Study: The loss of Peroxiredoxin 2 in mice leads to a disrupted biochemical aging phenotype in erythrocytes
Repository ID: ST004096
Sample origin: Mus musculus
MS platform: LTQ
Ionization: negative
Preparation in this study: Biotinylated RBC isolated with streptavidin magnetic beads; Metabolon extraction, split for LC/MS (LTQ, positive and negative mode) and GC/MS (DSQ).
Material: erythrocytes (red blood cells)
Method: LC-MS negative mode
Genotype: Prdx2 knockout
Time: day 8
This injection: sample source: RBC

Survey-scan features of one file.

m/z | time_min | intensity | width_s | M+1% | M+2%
367.2 | 5.47 | 1.1e4 | 4 | - | -
506.4 | 5.47 | 9.5e3 | 11 | - | -
555.4 | 5.47 | 7.0e3 | 4 | - | -
493.4 | 5.47 | 6.5e3 | 3 | - | -
732.5 | 5.47 | 5.3e3 | 7 | - | -
571.2 | 5.47 | 4.4e3 | 5 | - | -
668.9 | 5.47 | 3.7e3 | 4 | - | -
230.3 | 5.48 | 1.1e4 | 4 | - | -
302.3 | 5.48 | 1.0e4 | 4 | - | -
375.2 | 5.48 | 1.0e4 | 4 | - | -
454.5 | 5.48 | 7.9e3 | 3 | - | -
529.1 | 5.48 | 7.8e3 | 3 | - | -
523.2 | 5.48 | 7.4e3 | 3 | - | -
532.4 | 5.48 | 6.7e3 | 4 | - | -
442.5 | 5.48 | 6.3e3 | 13 | - | -
572.3 | 5.48 | 6.3e3 | 5 | - | -
181.2 | 5.48 | 5.6e3 | 15 | - | -
746.0 | 5.48 | 4.5e3 | 3 | - | -
616.4 | 5.48 | 3.4e3 | 2 | - | -
685.3 | 5.48 | 1.7e3 | 2 | - | -
601.1 | 5.48 | 1.2e4 | 2 | - | -
485.4 | 5.48 | 1.0e4 | 3 | - | -
719.5 | 5.48 | 1.0e4 | 4 | - | -
738.7 | 5.48 | 9.7e3 | 5 | - | -
583.7 | 5.48 | 8.9e3 | 3 | - | -
830.5 | 5.48 | 8.1e3 | 7 | - | -
660.6 | 5.48 | 8.1e3 | 10 | - | -
487.4 | 5.48 | 8.1e3 | 3 | - | -
140.6 | 5.48 | 8.0e3 | 2 | - | -
275.0 | 5.48 | 7.1e3 | 4 | - | -
420.9 | 5.48 | 6.6e3 | 3 | - | -
498.5 | 5.48 | 6.3e3 | 4 | - | -
614.6 | 5.48 | 6.3e3 | 5 | - | -
587.3 | 5.48 | 6.2e3 | 5 | - | -
428.3 | 5.48 | 6.2e3 | 2 | - | -
553.1 | 5.48 | 6.1e3 | 4 | - | -
363.2 | 5.48 | 6.1e3 | 9 | - | -
196.2 | 5.48 | 5.8e3 | 9 | - | -
515.4 | 5.48 | 4.0e3 | 5 | - | -
611.1 | 5.48 | 3.8e3 | 4 | - | -
